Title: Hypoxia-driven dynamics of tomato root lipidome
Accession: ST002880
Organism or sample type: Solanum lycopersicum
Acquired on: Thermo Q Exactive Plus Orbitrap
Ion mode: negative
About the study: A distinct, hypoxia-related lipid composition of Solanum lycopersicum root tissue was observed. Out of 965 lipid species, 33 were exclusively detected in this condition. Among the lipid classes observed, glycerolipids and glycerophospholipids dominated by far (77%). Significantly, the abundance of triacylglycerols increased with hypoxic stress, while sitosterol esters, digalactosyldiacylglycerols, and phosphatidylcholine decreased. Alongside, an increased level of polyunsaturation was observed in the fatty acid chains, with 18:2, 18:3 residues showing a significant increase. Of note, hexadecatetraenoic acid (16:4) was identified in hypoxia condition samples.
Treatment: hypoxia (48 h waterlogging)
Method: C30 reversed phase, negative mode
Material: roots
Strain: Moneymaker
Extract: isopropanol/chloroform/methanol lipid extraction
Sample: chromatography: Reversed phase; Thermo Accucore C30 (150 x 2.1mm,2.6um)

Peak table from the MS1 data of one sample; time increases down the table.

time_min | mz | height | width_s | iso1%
12.35 | 755.4872 | 5.4e4 | 16 | -
12.35 | 116.8861 | 5.2e4 | 16 | -
12.37 | 341.8573 | 1.7e5 | 16 | -
12.37 | 117.9237 | 1.3e5 | 36 | -
12.37 | 336.8557 | 1.2e5 | 13 | -
12.37 | 160.8916 | 1.0e5 | 22 | -
12.37 | 158.9816 | 1.0e5 | 13 | -
12.37 | 256.9063 | 9.4e4 | 16 | -
12.37 | 261.9141 | 9.2e4 | 15 | -
12.37 | 332.8266 | 8.4e4 | 13 | -
12.37 | 260.8992 | 8.1e4 | 11 | -
12.37 | 693.4727 | 7.7e4 | 16 | -
12.37 | 119.9230 | 5.6e4 | 29 | -
12.37 | 144.8662 | 5.3e4 | 19 | -
12.37 | 158.9838 | 4.9e4 | 16 | -
12.40 | 726.4623 | 3.3e5 | 10 | 43
12.40 | 680.4722 | 3.0e5 | 11 | 39
12.40 | 173.9253 | 1.7e5 | 22 | -
12.40 | 112.9885 | 1.6e5 | 11 | -
12.40 | 812.5449 | 1.3e5 | 11 | 50
12.40 | 614.5004 | 1.0e5 | 10 | 33
12.40 | 682.4874 | 9.6e4 | 13 | 40
12.40 | 554.4792 | 6.4e4 | 10 | -
12.40 | 257.9084 | 5.9e4 | 16 | -
12.40 | 643.4378 | 5.6e4 | 16 | -
12.43 | 750.5068 | 2.3e5 | 11 | 49
12.43 | 798.5295 | 1.8e5 | 12 | 40
12.43 | 602.4827 | 1.1e5 | 15 | 35
12.43 | 743.4868 | 6.6e4 | 14 | 36
12.43 | 705.4716 | 6.4e4 | 15 | 64
12.45 | 612.4846 | 4.5e5 | 11 | 38
12.48 | 791.5548 | 5.7e4 | 11 | -
12.52 | 795.5013 | 5.9e4 | 13 | -
12.52 | 894.5482 | 5.3e4 | 14 | 42
12.52 | 976.4913 | 4.9e4 | 17 | 59
12.57 | 790.5511 | 2.0e5 | 16 | -
12.57 | 690.5081 | 9.4e4 | 17 | -
12.57 | 740.5235 | 5.8e4 | 9 | -
12.59 | 975.4911 | 7.6e4 | 17 | -
12.59 | 766.5322 | 6.6e4 | 5 | -
12.60 | 974.4909 | 5.0e4 | 16 | -
12.62 | 720.4909 | 6.9e4 | 14 | 41
12.62 | 837.5303 | 5.7e4 | 12 | -
12.63 | 826.4784 | 1.0e5 | 11 | -
12.64 | 816.5314 | 5.4e4 | 19 | -
12.67 | 116.9195 | 4.3e5 | 9 | -
12.67 | 766.5425 | 1.0e5 | 6 | -
12.69 | 719.4875 | 1.6e5 | 13 | -
12.72 | 889.5306 | 1.4e5 | 8 | 46
12.72 | 935.5196 | 1.2e5 | 7 | 57
12.72 | 947.5945 | 1.1e5 | 8 | 46
12.74 | 578.4193 | 1.5e5 | 9 | 34
12.74 | 856.5252 | 1.2e5 | 6 | 62
12.79 | 784.5137 | 4.2e5 | 10 | 50
12.79 | 112.9977 | 7.4e4 | 10 | -
12.82 | 657.4503 | 1.2e5 | 23 | 45
12.82 | 767.4884 | 4.9e4 | 9 | -
12.84 | 741.4718 | 2.1e5 | 24 | 42
12.84 | 726.5506 | 1.9e5 | 12 | 53
12.84 | 814.5608 | 1.5e5 | 11 | 56
12.84 | 715.4563 | 1.3e5 | 19 | 37
12.84 | 112.9810 | 1.2e5 | 19 | -
12.87 | 840.5457 | 4.5e5 | 9 | 39
12.87 | 859.5343 | 4.0e5 | 14 | 49
12.87 | 762.5306 | 8.3e4 | 12 | 48
12.89 | 113.9875 | 4.2e5 | 20 | -
12.89 | 767.5316 | 3.6e5 | 9 | 40
12.89 | 497.3461 | 1.0e5 | 9 | 31
12.89 | 437.2058 | 6.7e4 | 13 | -
12.92 | 113.0231 | 2.1e5 | 14 | -
12.92 | 429.3585 | 1.7e5 | 13 | 33
12.92 | 112.9885 | 1.2e5 | 20 | -
12.92 | 158.9676 | 7.8e4 | 34 | -
12.92 | 226.9781 | 7.4e4 | 15 | -
12.92 | 158.9813 | 6.3e4 | 21 | -
12.92 | 115.9151 | 5.7e4 | 15 | -
12.94 | 145.0495 | 4.8e5 | 20 | -
12.94 | 112.9801 | 1.3e5 | 20 | -
12.94 | 112.9457 | 1.1e5 | 14 | -
12.94 | 160.9173 | 8.5e4 | 19 | -
12.94 | 342.8551 | 8.1e4 | 16 | -
12.94 | 597.1891 | 6.9e4 | 15 | 40
12.94 | 341.8575 | 5.7e4 | 19 | -
12.97 | 212.9103 | 4.0e5 | 11 | -
12.97 | 258.9008 | 3.0e5 | 10 | -
12.97 | 200.8582 | 1.5e5 | 10 | -
12.97 | 643.1785 | 1.4e5 | 9 | 55
12.97 | 483.2787 | 8.0e4 | 9 | -
12.97 | 259.9008 | 8.0e4 | 6 | -
12.97 | 115.9151 | 4.9e4 | 31 | -
13.00 | 134.8934 | 4.9e5 | 10 | -
13.00 | 952.2351 | 2.6e5 | 17 | 82
13.00 | 951.2344 | 2.6e5 | 17 | -
13.00 | 136.8904 | 1.7e5 | 11 | -
13.00 | 112.9977 | 8.6e4 | 13 | -
13.00 | 313.0783 | 5.8e4 | 8 | -
13.00 | 710.4767 | 5.5e4 | 13 | -
13.00 | 135.8936 | 5.3e4 | 13 | -
13.02 | 604.4949 | 1.1e5 | 11 | 53
13.02 | 157.9000 | 5.1e4 | 10 | -
13.08 | 887.4384 | 1.1e5 | 15 | -
13.08 | 886.4387 | 7.4e4 | 15 | -
13.10 | 707.4868 | 1.2e5 | 11 | 43
13.10 | 561.5232 | 1.1e5 | 10 | 45
13.10 | 830.5699 | 9.1e4 | 17 | -
13.10 | 577.4473 | 5.0e4 | 11 | 35
13.12 | 845.4283 | 1.5e5 | 17 | -
13.12 | 738.4531 | 1.2e5 | 12 | -
13.12 | 838.4344 | 7.2e4 | 15 | -
13.12 | 839.4356 | 6.4e4 | 14 | 32
13.15 | 760.5578 | 1.8e5 | 14 | 53
13.15 | 888.4400 | 7.3e4 | 15 | -
13.16 | 831.5305 | 1.3e5 | 11 | 53
13.18 | 852.5751 | 9.2e4 | 13 | 49
13.18 | 861.4223 | 5.7e4 | 17 | 49
13.20 | 742.5017 | 4.3e5 | 11 | 54
13.20 | 846.4307 | 7.7e4 | 17 | 39
13.23 | 598.5056 | 4.5e5 | 12 | 45
13.23 | 767.5310 | 9.6e4 | 12 | 50
13.25 | 666.4931 | 1.4e5 | 9 | 47
13.27 | 112.9445 | 8.2e4 | 18 | -
13.27 | 752.5366 | 5.4e4 | 11 | -
13.30 | 756.5190 | 1.7e5 | 11 | 46
13.33 | 771.5185 | 1.8e5 | 15 | -
13.33 | 596.4898 | 1.4e5 | 13 | 43
13.33 | 710.4654 | 1.2e5 | 9 | 51
13.33 | 664.4776 | 1.0e5 | 11 | 43
13.35 | 231.9314 | 2.4e5 | 42 | -
13.41 | 835.5587 | 1.1e5 | 11 | 42
13.41 | 707.4872 | 1.1e5 | 14 | 51
13.43 | 704.5244 | 5.8e4 | 9 | -
13.46 | 145.0495 | 3.9e5 | 47 | -
13.46 | 756.5633 | 2.0e5 | 9 | 46
13.46 | 824.5490 | 5.2e4 | 16 | -
13.48 | 776.5450 | 3.7e5 | 21 | 49
13.48 | 112.9895 | 6.3e4 | 20 | -
13.48 | 870.5407 | 6.1e4 | 14 | 69
13.51 | 680.4872 | 7.9e4 | 13 | -
13.54 | 146.9224 | 2.9e5 | 92 | -
13.54 | 798.5288 | 8.9e4 | 14 | 54
13.56 | 683.4659 | 4.3e5 | 24 | -
13.56 | 112.9801 | 1.8e5 | 28 | -
13.56 | 721.5036 | 7.4e4 | 10 | 49
13.56 | 158.9098 | 7.0e4 | 11 | -
13.56 | 639.4484 | 5.2e4 | 8 | -
13.59 | 781.5478 | 1.1e5 | 11 | 34
13.59 | 873.5504 | 9.2e4 | 11 | 60
13.59 | 484.2498 | 6.9e4 | 10 | 41
13.59 | 439.2520 | 4.9e4 | 8 | -
13.62 | 772.5138 | 4.4e5 | 13 | 44
13.62 | 117.9177 | 2.9e5 | 28 | -
13.62 | 739.5408 | 1.9e5 | 11 | -
13.62 | 112.9803 | 1.6e5 | 22 | -
13.62 | 786.5740 | 1.4e5 | 14 | 49
13.62 | 127.0388 | 1.2e5 | 56 | -
13.62 | 158.9675 | 1.0e5 | 26 | -
13.62 | 181.0862 | 9.3e4 | 310 | -
13.62 | 159.0288 | 5.6e4 | 192 | -
13.62 | 144.9586 | 5.6e4 | 30 | -
13.65 | 793.5145 | 3.5e5 | 15 | 38
13.65 | 200.8582 | 2.3e5 | 19 | -
13.65 | 130.9277 | 2.0e5 | 33 | -
13.65 | 114.9885 | 1.2e5 | 39 | -
13.65 | 709.4818 | 1.0e5 | 26 | -
13.65 | 101.9227 | 8.6e4 | 24 | -
13.65 | 653.5113 | 8.1e4 | 11 | -
13.65 | 128.9273 | 7.8e4 | 30 | -
13.65 | 115.9149 | 7.3e4 | 27 | -
13.65 | 201.8584 | 5.1e4 | 18 | -
13.67 | 784.5138 | 4.8e5 | 11 | 48
13.67 | 133.9224 | 4.6e5 | 36 | 10
13.67 | 101.9323 | 3.5e5 | 32 | 8
13.67 | 142.9278 | 3.4e5 | 35 | -
13.67 | 114.9327 | 3.3e5 | 32 | -
13.67 | 112.9450 | 1.7e5 | 24 | -
13.67 | 134.9206 | 1.1e5 | 24 | -
13.67 | 199.8504 | 9.9e4 | 18 | -
13.67 | 437.2058 | 9.4e4 | 24 | 30
13.67 | 184.8890 | 8.1e4 | 21 | -
13.67 | 160.9901 | 6.9e4 | 23 | -
13.67 | 256.9063 | 6.4e4 | 15 | -
13.67 | 164.8945 | 6.2e4 | 30 | -
13.67 | 193.0344 | 5.9e4 | 19 | -
13.67 | 999.6258 | 5.9e4 | 13 | -
13.67 | 189.8883 | 5.9e4 | 18 | -
13.70 | 258.9008 | 4.8e5 | 19 | -
13.70 | 145.9301 | 2.5e5 | 26 | -
13.70 | 764.5234 | 2.3e5 | 11 | 57
13.70 | 684.4695 | 1.8e5 | 23 | -
13.70 | 597.1887 | 1.8e5 | 15 | 36
13.70 | 112.9808 | 1.5e5 | 15 | -
13.70 | 112.9874 | 1.5e5 | 35 | -
13.70 | 162.8924 | 1.3e5 | 24 | 17
13.70 | 190.8876 | 1.3e5 | 49 | -
13.70 | 551.1988 | 1.2e5 | 16 | 43
13.70 | 118.9351 | 1.1e5 | 23 | -
13.70 | 206.9722 | 1.1e5 | 26 | -
13.70 | 259.9006 | 1.1e5 | 19 | -
13.70 | 160.9173 | 1.0e5 | 32 | -
13.70 | 188.8870 | 8.8e4 | 43 | -
